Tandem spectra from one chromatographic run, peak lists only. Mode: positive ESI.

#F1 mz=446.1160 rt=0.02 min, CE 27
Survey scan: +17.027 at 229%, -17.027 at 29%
89.059(92); 91.057(274); 133.085(50); 149.044(177); 167.054(195); 168.053(39);
195.054(44); 225.041(49); 226.042(49); 324.983(53); 325.984(60); 342.015(216);
343.995(83); 359.026(280); 360.026(999); 390.210(37); 406.087(42); 406.116(41)

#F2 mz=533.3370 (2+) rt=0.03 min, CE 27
77.207(188); 89.059(999); 89.976(201); 133.085(971); 137.266(207); 140.448(181);
166.915(230); 173.496(844); 173.506(471); 177.111(456); 199.123(241); 201.210(198);
210.549(178); 221.137(310); 236.801(206); 287.677(256); 396.819(265); 422.411(180)

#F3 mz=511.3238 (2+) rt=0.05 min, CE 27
89.059(880); 102.067(176); 107.809(169); 124.080(269); 133.085(999); 167.294(181);
173.495(416); 173.504(474); 177.111(487); 234.525(195); 268.159(173); 306.192(209);
406.405(173); 406.512(216); 425.413(179); 460.853(176); 474.888(164); 646.943(169)

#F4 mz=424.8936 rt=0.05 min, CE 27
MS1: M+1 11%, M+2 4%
90.976(514); 97.991(57); 126.168(49); 175.908(48); 220.933(999); 280.235(53);
288.920(199); 307.025(55); 401.700(57)

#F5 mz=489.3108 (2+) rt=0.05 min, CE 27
80.947(185); 89.059(801); 90.976(228); 102.067(277); 124.080(252); 133.085(623);
158.963(370); 164.212(147); 173.501(999); 177.111(436); 216.921(979); 226.950(978);
240.619(161); 257.367(150); 285.360(156); 294.283(161); 460.305(183); 750.185(159)

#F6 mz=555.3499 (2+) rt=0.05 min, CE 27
89.059(999); 99.169(259); 133.085(862); 149.205(249); 164.103(254); 173.500(722);
177.111(367); 194.744(297); 199.124(302); 221.357(256); 249.668(236); 343.651(274);
408.133(291); 527.088(256); 633.065(265); 727.532(258); 770.106(278); 787.162(234)

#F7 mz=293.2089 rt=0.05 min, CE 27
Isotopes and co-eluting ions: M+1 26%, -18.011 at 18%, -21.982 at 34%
90.976(65); 101.059(141); 121.019(49); 149.022(142); 164.920(81); 179.142(56);
194.142(46); 226.008(53); 293.209(999)

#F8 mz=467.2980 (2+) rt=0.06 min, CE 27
83.358(118); 89.059(733); 102.067(213); 124.080(126); 133.085(999); 155.098(175);
173.502(592); 175.766(132); 177.111(265); 188.743(117); 204.041(113); 364.022(149);
423.991(125); 561.432(133); 630.392(123); 743.827(135); 767.372(130); 822.930(112)

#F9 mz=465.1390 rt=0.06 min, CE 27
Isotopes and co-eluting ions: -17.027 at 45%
77.961(59); 91.057(119); 121.897(55); 148.961(58); 149.044(131); 151.041(72);
167.054(81); 328.832(56); 343.013(130); 344.014(181); 345.993(64); 350.852(62);
360.026(235); 361.023(495); 362.023(999); 396.820(70); 407.806(99); 432.084(237)

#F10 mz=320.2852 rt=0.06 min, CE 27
85.101(707); 101.059(999); 103.075(982); 156.829(467)

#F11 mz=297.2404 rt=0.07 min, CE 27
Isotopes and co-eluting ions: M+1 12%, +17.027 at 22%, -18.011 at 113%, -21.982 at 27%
91.087(360); 95.085(610); 108.034(357); 109.040(327); 109.101(487); 121.100(388);
133.157(354); 137.860(301); 144.078(323); 148.819(348); 148.828(659); 148.837(908);
148.848(999); 148.857(561); 148.868(363); 205.124(317); 256.290(320); 297.238(536)

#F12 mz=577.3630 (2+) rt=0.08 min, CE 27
76.726(155); 82.983(152); 89.059(847); 133.085(999); 173.503(665); 177.111(460);
179.478(154); 221.137(205); 246.387(150); 288.920(233); 354.458(174); 364.777(190);
434.214(173); 538.856(163); 1005.257(174); 1006.607(201)

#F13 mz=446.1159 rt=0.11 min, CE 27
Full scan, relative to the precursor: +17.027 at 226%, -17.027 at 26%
89.059(61); 91.057(336); 92.056(63); 148.819(49); 148.829(50); 148.839(85);
148.849(92); 148.858(71); 149.044(130); 167.054(159); 225.042(76); 324.986(52);
325.984(81); 341.015(55); 342.016(131); 343.995(115); 359.026(312); 360.026(999)

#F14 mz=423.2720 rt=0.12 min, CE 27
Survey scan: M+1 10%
77.919(228); 82.944(343); 89.059(999); 90.976(524); 103.876(196); 124.080(231);
133.085(831); 183.017(221); 240.016(198); 295.676(232); 371.248(209); 388.367(245)

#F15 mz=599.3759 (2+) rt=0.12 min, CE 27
89.059(722); 97.785(298); 107.091(275); 133.085(857); 148.827(330); 148.838(493);
148.848(580); 148.858(419); 173.499(999); 177.111(394); 219.702(277); 280.696(285);
337.265(285); 489.897(310); 511.380(273); 607.096(284); 949.873(293); 958.285(277)

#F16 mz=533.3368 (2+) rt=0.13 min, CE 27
80.054(284); 89.059(815); 89.437(148); 89.521(151); 102.067(217); 117.596(136);
126.698(136); 133.085(999); 142.493(148); 158.732(149); 173.498(827); 177.110(391);
193.954(143); 199.124(196); 221.136(151); 396.818(315); 1002.798(167); 1042.914(185)

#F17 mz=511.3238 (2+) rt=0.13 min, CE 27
87.896(166); 89.059(989); 100.131(138); 110.191(142); 116.920(135); 133.085(999);
133.879(156); 173.500(828); 177.111(423); 177.811(145); 202.489(150); 329.697(152);
391.130(161); 440.930(152); 527.175(169); 548.613(151); 556.248(159); 1017.923(154)

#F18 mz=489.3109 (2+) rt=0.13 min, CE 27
80.054(135); 89.059(690); 90.976(250); 107.089(142); 121.823(132); 133.085(985);
155.098(139); 158.963(456); 173.497(558); 177.111(371); 199.124(248); 216.921(999);
221.136(149); 226.949(767); 261.375(157); 629.059(151); 687.343(214); 811.660(170)

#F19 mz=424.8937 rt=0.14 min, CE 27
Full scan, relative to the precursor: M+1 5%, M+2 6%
90.976(467); 93.898(50); 110.127(50); 220.933(999); 244.811(38); 262.095(45);
288.919(282); 389.912(52)

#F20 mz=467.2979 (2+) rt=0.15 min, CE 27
88.223(114); 89.059(793); 92.271(99); 102.067(164); 124.080(164); 133.085(999);
135.925(108); 136.934(96); 173.499(521); 175.095(113); 176.837(115); 177.111(225);
221.137(108); 276.657(104); 550.485(127); 749.633(115)

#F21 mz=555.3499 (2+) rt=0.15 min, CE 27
81.082(146); 87.043(187); 89.059(999); 133.085(978); 143.520(199); 161.151(163);
173.504(358); 177.111(560); 201.477(159); 236.705(189); 263.061(154); 263.217(170);
309.911(199); 333.667(180); 377.686(154); 386.761(173); 454.239(166); 630.529(190)

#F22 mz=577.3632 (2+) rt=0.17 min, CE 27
87.922(207); 89.059(958); 117.102(204); 133.085(847); 134.992(226); 155.036(220);
173.503(999); 177.111(441); 199.124(267); 221.138(235); 288.920(262); 304.892(259);
378.506(202); 406.471(235); 406.502(312); 464.976(214); 468.096(210); 854.375(286)

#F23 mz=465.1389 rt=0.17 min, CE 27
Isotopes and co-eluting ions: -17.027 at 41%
91.057(134); 102.092(57); 132.007(58); 149.044(82); 151.040(63); 167.054(132);
309.909(83); 328.832(171); 344.014(180); 344.216(63); 360.026(288); 361.023(427);
362.023(999); 405.027(72); 432.083(340)

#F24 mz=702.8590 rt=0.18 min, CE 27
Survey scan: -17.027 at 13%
80.914(102); 146.184(85); 148.817(95); 148.826(127); 148.835(148); 148.846(264);
148.855(146); 148.866(94); 148.874(99); 158.963(157); 226.950(999); 362.924(168);
406.052(95); 446.833(102); 451.948(89); 467.946(97); 623.204(95)

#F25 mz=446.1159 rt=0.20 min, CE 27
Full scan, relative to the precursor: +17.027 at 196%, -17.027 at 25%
89.059(78); 91.057(368); 92.056(49); 133.085(41); 149.044(183); 150.043(66);
167.054(213); 168.054(40); 225.041(95); 226.042(41); 267.893(38); 325.984(86);
341.015(60); 342.016(144); 342.995(41); 343.995(58); 359.026(340); 360.026(999)

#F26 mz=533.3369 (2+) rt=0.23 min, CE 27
89.059(985); 94.143(207); 133.085(999); 138.178(189); 155.098(244); 162.953(197);
173.497(835); 173.506(271); 177.111(528); 185.960(218); 191.371(188); 199.124(412);
221.137(209); 396.819(293); 403.996(214); 437.851(220); 916.448(212); 1062.084(208)

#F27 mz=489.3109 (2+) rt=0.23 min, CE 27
80.947(275); 89.059(999); 102.067(282); 124.080(195); 133.085(867); 158.963(557);
166.139(171); 173.504(677); 177.111(490); 216.921(678); 226.950(967); 312.956(178);
569.325(168); 581.499(181); 602.735(169); 675.099(175); 781.600(174); 793.747(167)

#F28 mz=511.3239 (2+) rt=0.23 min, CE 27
87.044(206); 89.059(999); 133.085(911); 139.263(163); 155.097(169); 155.199(170);
173.503(727); 177.111(495); 247.099(181); 263.632(175); 302.926(169); 342.764(193);
352.148(172); 694.533(183); 741.926(175); 834.598(167); 859.809(171); 912.003(175)

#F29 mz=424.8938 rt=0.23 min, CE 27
89.059(37); 90.976(519); 98.109(37); 118.112(39); 127.108(38); 158.963(45);
188.815(44); 220.933(999); 256.728(44); 271.220(46); 288.921(258); 406.299(53);
421.132(37)

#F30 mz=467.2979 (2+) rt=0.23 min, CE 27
80.054(136); 89.059(731); 89.919(126); 102.067(298); 133.085(895); 134.233(117);
164.103(124); 173.499(999); 177.111(377); 177.299(121); 225.328(135); 262.920(118);
405.174(141); 432.129(120); 440.314(139); 442.865(117); 760.961(129); 770.941(146)

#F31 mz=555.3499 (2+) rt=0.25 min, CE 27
88.697(137); 89.059(659); 89.219(123); 89.439(131); 105.042(136); 113.053(137);
118.178(143); 120.287(147); 133.085(999); 173.500(649); 177.111(410); 288.847(147);
460.610(153); 461.987(151); 479.217(155); 542.175(155); 549.168(160)

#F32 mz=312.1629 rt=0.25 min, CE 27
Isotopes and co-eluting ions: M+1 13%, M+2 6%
81.016(306); 89.059(681); 101.116(278); 127.083(267); 133.085(999); 148.828(456);
148.837(501); 148.847(944); 148.866(330)

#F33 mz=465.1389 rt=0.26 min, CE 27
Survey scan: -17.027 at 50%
91.057(191); 149.044(104); 167.054(80); 169.051(67); 299.979(77); 328.831(146);
344.014(201); 360.026(310); 361.023(446); 362.023(999); 421.908(73); 432.085(278)

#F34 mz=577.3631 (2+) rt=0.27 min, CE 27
89.059(999); 95.873(251); 124.080(245); 133.085(779); 148.824(227); 148.833(362);
148.844(792); 148.854(415); 163.683(224); 173.499(680); 177.111(457); 221.137(264);
270.563(238); 304.181(247); 641.230(226); 815.683(254); 903.459(273); 1119.280(294)

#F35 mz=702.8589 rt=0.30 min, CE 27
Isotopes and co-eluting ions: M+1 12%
89.059(115); 91.029(92); 128.149(99); 148.831(133); 148.840(290); 148.850(165);
148.860(144); 175.971(94); 188.087(83); 226.950(999); 328.106(90); 362.923(178);
522.930(93)

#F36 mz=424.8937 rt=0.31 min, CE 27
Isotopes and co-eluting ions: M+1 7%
82.954(45); 90.976(522); 123.849(45); 126.967(41); 131.959(38); 171.016(47);
220.933(999); 282.701(47); 288.920(267); 327.089(48)

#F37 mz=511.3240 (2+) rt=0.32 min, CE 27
75.356(148); 81.788(143); 89.059(761); 102.067(209); 117.090(146); 133.085(999);
151.396(152); 155.674(145); 173.496(258); 177.111(403); 177.352(149); 221.137(161);
317.985(148); 478.475(154); 650.677(159); 706.276(156); 748.958(164); 988.190(170)

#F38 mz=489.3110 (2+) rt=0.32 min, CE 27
87.043(136); 89.059(685); 89.196(106); 90.976(156); 133.085(999); 158.963(322);
173.497(518); 177.111(316); 216.921(699); 226.950(507); 229.069(121); 237.253(119);
375.801(119); 388.428(111); 388.457(113); 405.912(116); 406.002(134); 773.302(111)

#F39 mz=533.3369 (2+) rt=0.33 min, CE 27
87.044(299); 89.059(819); 102.067(339); 131.069(241); 133.085(953); 173.493(361);
173.503(999); 177.111(767); 199.123(214); 221.138(260); 248.941(223); 320.426(207);
436.619(222); 500.962(247); 527.914(213); 570.729(214); 720.940(216); 788.587(209)

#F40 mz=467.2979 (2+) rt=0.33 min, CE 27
78.616(168); 83.145(165); 87.044(196); 89.059(804); 102.067(258); 120.812(160);
133.085(999); 145.399(168); 173.502(833); 177.111(456); 189.094(175); 221.136(158);
338.628(156); 406.961(200); 406.997(247); 427.718(157); 447.511(178); 655.313(188)

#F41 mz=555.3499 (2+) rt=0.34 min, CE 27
89.059(931); 102.067(247); 111.306(188); 133.085(999); 148.829(257); 148.841(524);
148.848(430); 148.860(365); 173.502(765); 177.111(354); 187.122(182); 252.340(198);
288.920(269); 314.670(190); 350.890(259); 416.911(182); 464.182(212); 560.982(220)

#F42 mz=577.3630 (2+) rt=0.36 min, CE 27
80.852(186); 87.867(186); 89.059(540); 99.062(189); 133.085(517); 147.266(201);
156.064(207); 173.502(999); 177.111(485); 188.934(193); 204.483(190); 263.818(187);
288.920(307); 302.571(193); 404.922(220); 406.044(200); 774.491(191); 906.443(218)

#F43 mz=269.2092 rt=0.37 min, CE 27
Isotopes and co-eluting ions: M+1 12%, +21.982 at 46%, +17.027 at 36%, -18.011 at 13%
80.947(349); 81.069(913); 93.069(327); 95.085(999); 109.101(429); 121.100(501);
135.116(726); 137.095(350); 247.836(383); 251.199(580)

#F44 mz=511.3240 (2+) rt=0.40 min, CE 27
78.407(135); 82.009(151); 89.059(999); 127.207(137); 133.085(848); 155.098(161);
165.833(140); 173.496(448); 173.506(286); 177.111(425); 199.124(181); 221.137(249);
274.387(168); 397.368(150); 405.910(164); 467.164(130); 522.328(133); 937.161(141)

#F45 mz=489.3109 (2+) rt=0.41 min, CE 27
89.059(978); 89.064(145); 90.976(304); 102.067(176); 124.080(226); 133.085(999);
155.098(209); 158.963(413); 173.495(221); 173.504(678); 177.111(501); 216.921(778);
221.137(156); 226.950(808); 306.750(144); 425.390(147); 864.007(142); 898.457(154)

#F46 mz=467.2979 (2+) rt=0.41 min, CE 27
81.370(123); 89.059(780); 93.389(124); 94.749(141); 102.067(274); 110.811(134);
133.085(999); 145.329(126); 155.098(140); 173.495(248); 173.504(634); 177.111(390);
198.774(146); 262.921(197); 284.564(127); 364.023(165)

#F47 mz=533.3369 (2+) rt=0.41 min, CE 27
89.059(856); 89.867(147); 102.067(171); 115.072(162); 133.085(999); 135.002(159);
155.098(164); 173.503(567); 177.111(575); 190.415(155); 226.784(140); 248.086(178);
283.175(147); 396.819(199); 407.138(144); 407.168(187); 468.904(176); 819.861(162)

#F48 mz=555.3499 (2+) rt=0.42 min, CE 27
82.415(236); 83.253(248); 87.043(226); 89.059(999); 133.085(982); 173.497(463);
173.505(418); 199.124(245); 221.137(398); 303.738(249); 340.455(243); 350.890(359);
381.303(223); 494.911(262); 518.087(236); 855.377(244); 891.962(251); 1070.249(328)

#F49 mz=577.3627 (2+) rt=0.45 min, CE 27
81.238(195); 81.935(214); 89.059(801); 89.532(225); 113.618(239); 116.286(209);
133.085(992); 168.869(248); 173.498(999); 177.111(271); 177.507(209); 288.921(379);
349.669(219); 709.904(256); 1007.471(249)

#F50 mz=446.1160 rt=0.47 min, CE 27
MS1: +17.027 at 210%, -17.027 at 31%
89.059(70); 91.057(271); 133.085(48); 149.044(185); 150.044(53); 167.054(165);
168.054(45); 225.041(50); 226.041(57); 288.261(45); 325.987(53); 341.018(44);
342.015(164); 343.997(59); 359.026(316); 360.026(999); 389.037(54); 407.810(47)

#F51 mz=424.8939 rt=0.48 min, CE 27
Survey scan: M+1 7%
90.976(506); 220.933(999); 257.921(49); 288.920(226); 340.743(41); 357.282(48)

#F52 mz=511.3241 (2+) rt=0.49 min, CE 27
89.059(743); 125.256(133); 133.085(807); 146.093(161); 152.623(130); 155.098(154);
173.500(999); 177.111(377); 179.529(145); 199.124(166); 201.081(127); 218.424(127);
221.137(124); 402.270(136); 402.453(125); 422.002(125); 686.259(130); 819.340(144)

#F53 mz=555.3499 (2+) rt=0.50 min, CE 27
80.054(162); 89.059(811); 99.775(188); 133.085(999); 155.098(328); 173.501(735);
208.333(231); 250.405(176); 407.214(206); 428.126(205); 506.136(204); 546.888(185);
995.210(192); 1048.052(202)

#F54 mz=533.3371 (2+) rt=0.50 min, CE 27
87.044(159); 89.059(884); 120.906(158); 133.085(999); 173.500(938); 177.111(464);
199.124(280); 220.314(172); 235.525(146); 319.247(205); 365.417(162); 406.501(153);
406.570(174); 494.555(148); 508.191(147); 955.821(149); 1019.072(175); 1064.223(159)

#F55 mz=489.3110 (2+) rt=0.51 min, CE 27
80.948(129); 89.059(718); 90.976(163); 133.085(999); 158.964(212); 173.494(201);
173.503(541); 177.111(379); 206.269(132); 214.889(148); 216.921(609); 226.950(585);
244.173(146); 266.914(134); 335.715(128); 402.066(126); 460.439(135); 660.349(158)

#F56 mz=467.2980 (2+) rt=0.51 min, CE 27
89.059(921); 89.860(114); 124.080(190); 133.085(999); 148.825(147); 148.837(213);
148.845(332); 148.856(177); 173.496(225); 173.505(260); 177.111(366); 260.907(110);
279.819(117); 319.618(135); 331.457(132); 364.022(127); 481.222(149); 631.401(125)

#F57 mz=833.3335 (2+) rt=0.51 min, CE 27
76.844(296); 79.659(311); 92.330(310); 108.015(319); 111.880(298); 163.845(328);
173.494(476); 173.502(999); 214.083(361); 228.960(337); 293.953(326); 300.117(449);
344.865(337); 424.893(314); 565.221(441); 581.337(358); 906.155(338); 1023.945(323)

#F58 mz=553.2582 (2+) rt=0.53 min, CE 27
116.070(199); 127.086(87); 155.080(96); 171.075(297); 173.091(106); 173.500(83);
268.127(214); 286.138(497); 300.117(190); 383.190(914); 399.184(129); 438.194(131);
440.211(93); 456.206(96); 553.258(999); 650.309(135); 707.332(78); 723.327(118)

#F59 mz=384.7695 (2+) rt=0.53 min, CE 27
87.043(104); 89.059(296); 99.044(129); 102.091(999); 111.043(93); 123.116(203);
133.085(280); 155.069(136); 173.079(247); 202.106(93); 217.105(122); 234.176(118);
284.183(105); 286.137(147); 287.141(322); 367.193(514); 384.769(414); 585.370(433)

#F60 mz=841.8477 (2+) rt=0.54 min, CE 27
129.265(159); 173.497(999); 173.506(369); 181.096(156); 252.752(169); 300.116(285);
333.154(203); 393.812(149); 397.169(342); 405.321(221); 405.349(170); 417.184(151);
436.179(400); 449.237(161); 551.682(146); 565.223(286); 802.338(212); 809.178(149)

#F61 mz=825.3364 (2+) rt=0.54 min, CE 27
89.059(792); 99.043(208); 133.085(999); 139.429(178); 155.069(242); 173.498(967);
173.507(280); 177.110(236); 201.122(203); 272.159(310); 286.138(280); 430.191(349);
550.789(178); 637.288(311); 822.468(475); 959.520(199); 1380.465(248); 1397.867(197)

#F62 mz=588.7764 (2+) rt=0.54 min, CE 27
116.070(178); 117.946(183); 133.085(361); 155.080(157); 173.498(999); 182.303(186);
187.106(554); 191.875(169); 244.127(211); 282.275(165); 286.203(158); 300.116(295);
326.208(160); 357.174(352); 399.184(167); 406.370(190); 406.479(172); 454.226(211)

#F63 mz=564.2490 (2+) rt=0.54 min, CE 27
87.044(69); 89.059(752); 131.070(59); 133.085(999); 175.095(47); 177.111(362);
221.137(77); 283.173(33); 547.329(268)

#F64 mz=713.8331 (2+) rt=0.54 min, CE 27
116.070(185); 155.080(172); 173.496(999); 173.505(778); 243.278(170); 286.138(410);
300.153(360); 325.149(221); 331.159(196); 357.888(192); 383.188(285); 405.001(199);
447.724(171); 533.310(182); 567.274(198); 610.623(184); 928.172(171); 1092.102(187)

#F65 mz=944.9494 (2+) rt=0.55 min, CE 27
96.823(348); 108.327(354); 148.828(449); 148.839(718); 148.850(736); 148.859(534);
173.502(999); 222.804(387); 256.130(370); 516.992(357); 539.279(583); 608.210(347);
694.941(361); 908.501(356); 1231.780(362); 1431.472(410); 1552.642(391); 1816.476(394)

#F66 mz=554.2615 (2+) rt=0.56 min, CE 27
116.070(300); 127.086(222); 155.080(273); 171.075(286); 173.496(383); 173.505(293);
268.127(316); 286.137(519); 287.142(234); 353.217(288); 354.219(439); 382.214(417);
383.189(694); 384.193(999); 400.225(212); 411.240(232); 439.235(694); 554.259(824)

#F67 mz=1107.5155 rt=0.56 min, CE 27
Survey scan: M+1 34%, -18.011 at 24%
226.970(400); 314.161(424); 333.879(415); 406.362(999); 406.392(683); 614.829(448);
976.665(464); 1000.857(588); 1014.143(496); 1035.437(433)

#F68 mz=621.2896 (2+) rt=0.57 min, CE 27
89.059(460); 116.070(887); 133.085(586); 173.498(999); 177.111(248); 197.127(241);
235.118(310); 256.164(239); 263.288(218); 286.138(473); 371.228(310); 383.192(318);
407.113(233); 419.226(475); 449.236(228); 469.290(242); 585.373(364); 860.578(248)

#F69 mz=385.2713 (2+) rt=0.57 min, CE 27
87.044(159); 89.059(526); 90.063(145); 102.091(615); 111.043(168); 116.070(139);
133.085(416); 134.088(249); 155.069(160); 156.073(135); 173.080(267); 173.503(306);
174.083(209); 187.106(140); 218.109(171); 368.197(999); 385.273(128); 585.371(160)

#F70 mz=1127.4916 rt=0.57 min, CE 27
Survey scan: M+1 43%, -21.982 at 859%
76.894(752); 127.110(700); 142.048(727); 179.172(655); 217.084(737); 222.971(788);
257.848(802); 276.084(702); 304.129(734); 377.899(781); 387.825(768); 505.539(798);
602.929(876); 644.777(822); 716.333(903); 745.271(862); 770.426(820); 968.499(999)

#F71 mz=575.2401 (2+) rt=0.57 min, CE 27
89.059(164); 104.106(169); 106.976(121); 118.086(239); 133.085(123); 166.447(124);
173.497(999); 173.507(239); 189.086(221); 280.090(166); 322.919(142); 340.831(152);
404.962(136); 405.176(143); 405.208(173); 405.274(174); 425.116(148); 880.451(138)

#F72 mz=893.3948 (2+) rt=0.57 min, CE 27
100.685(183); 169.435(166); 171.906(179); 173.495(601); 173.505(780); 383.189(999);
406.400(221); 406.436(215); 406.470(232); 451.834(178); 553.258(204); 650.313(667);
707.334(542); 893.393(637); 929.307(192); 1037.211(242); 1599.351(223); 1723.800(202)

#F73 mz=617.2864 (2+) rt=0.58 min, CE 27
89.059(349); 116.070(141); 118.085(292); 129.111(160); 133.085(163); 173.497(999);
173.506(458); 184.072(277); 286.137(260); 357.247(407); 365.367(138); 373.206(138);
405.065(157); 439.574(142); 574.461(134); 617.293(218); 839.394(175); 1121.766(145)

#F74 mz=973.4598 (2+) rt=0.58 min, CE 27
125.953(341); 148.823(265); 148.843(548); 148.856(456); 148.866(272); 172.799(262);
173.501(999); 173.626(276); 198.293(333); 201.461(314); 208.971(288); 305.085(298);
518.198(311); 583.716(323); 585.501(317); 1696.573(358); 1768.992(338); 1783.394(315)

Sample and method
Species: Helicoverpa armigera
Mass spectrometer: Thermo Fusion Tribrid Orbitrap
Time: late response (48 h)
Treatment: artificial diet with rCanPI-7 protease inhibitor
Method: positive mode
Medium: artificial diet
Material: whole larvae
Run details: sample source: Late
Project: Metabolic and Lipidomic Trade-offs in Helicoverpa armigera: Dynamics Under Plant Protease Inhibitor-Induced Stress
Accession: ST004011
